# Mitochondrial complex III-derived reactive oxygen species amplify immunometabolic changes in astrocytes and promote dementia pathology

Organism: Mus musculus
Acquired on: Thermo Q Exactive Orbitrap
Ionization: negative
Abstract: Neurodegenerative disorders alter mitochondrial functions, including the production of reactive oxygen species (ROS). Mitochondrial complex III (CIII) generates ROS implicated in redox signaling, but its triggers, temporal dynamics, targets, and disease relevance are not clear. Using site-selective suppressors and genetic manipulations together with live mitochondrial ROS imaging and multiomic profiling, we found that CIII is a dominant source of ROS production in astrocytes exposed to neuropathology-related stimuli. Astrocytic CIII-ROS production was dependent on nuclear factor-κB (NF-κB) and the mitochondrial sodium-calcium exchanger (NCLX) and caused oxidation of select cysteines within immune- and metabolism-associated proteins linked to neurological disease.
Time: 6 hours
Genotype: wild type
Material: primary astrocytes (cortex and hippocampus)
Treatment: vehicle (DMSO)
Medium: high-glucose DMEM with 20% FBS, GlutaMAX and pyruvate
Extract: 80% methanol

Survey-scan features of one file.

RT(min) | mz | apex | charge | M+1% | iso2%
4.19 | 168.066 | 1.2e6 | 1 | 9 | -
4.44 | 353.049 | 7.2e6 | 1 | 21 | 4
4.51 | 172.098 | 5.4e5 | 1 | 9 | -
4.53 | 141.017 | 3.0e6 | - | - | -
4.70 | 111.020 | 9.0e5 | 1 | 5 | -
4.79 | 141.017 | 3.2e6 | - | - | -
4.97 | 155.002 | 4.4e5 | - | - | -
5.12 | 155.002 | 4.5e5 | - | - | -
5.12 | 209.045 | 4.3e5 | 1 | 11 | -
5.19 | 190.054 | 5.3e5 | - | - | -
5.23 | 121.030 | 6.0e5 | 1 | 9 | -
5.30 | 178.051 | 1.7e6 | 1 | 10 | -
5.47 | 155.002 | 4.2e5 | - | - | -
5.64 | 155.002 | 4.4e5 | - | - | -
5.69 | 186.113 | 5.1e5 | 1 | 10 | -
5.73 | 112.052 | 2.2e6 | 1 | 5 | -
5.77 | 155.002 | 4.4e5 | - | - | -
6.01 | 155.002 | 4.3e5 | - | - | -
6.22 | 155.002 | 4.7e5 | - | - | -
6.35 | 135.031 | 1.4e6 | 1 | 6 | -
6.63 | 192.033 | 6.4e6 | 1 | 7 | 5
6.63 | 114.056 | 5.8e5 | 1 | 6 | -
6.65 | 103.040 | 5.8e5 | 1 | 5 | -
6.69 | 179.035 | 2.3e6 | 1 | 11 | -
6.69 | 155.002 | 5.4e5 | 1 | 4 | -
6.71 | 164.071 | 4.5e7 | 1 | 10 | -
6.71 | 306.083 | 1.4e6 | 1 | 21 | 13
6.71 | 147.045 | 8.2e5 | 1 | 10 | -
6.71 | 246.074 | 6.4e5 | - | - | -
6.71 | 388.086 | 5.3e5 | 1 | 23 | 11
6.73 | 89.024 | 4.5e5 | - | - | -
6.79 | 87.009 | 5.0e6 | - | - | -
6.79 | 155.002 | 5.6e5 | - | - | -
6.85 | 141.017 | 7.2e6 | - | - | -
6.85 | 107.036 | 3.5e6 | - | - | -
6.85 | 132.057 | 2.6e6 | - | - | -
6.85 | 112.986 | 1.9e6 | - | - | -
6.85 | 109.041 | 1.7e6 | - | - | -
6.85 | 136.051 | 1.4e6 | - | - | -
6.85 | 106.041 | 1.4e6 | - | - | -
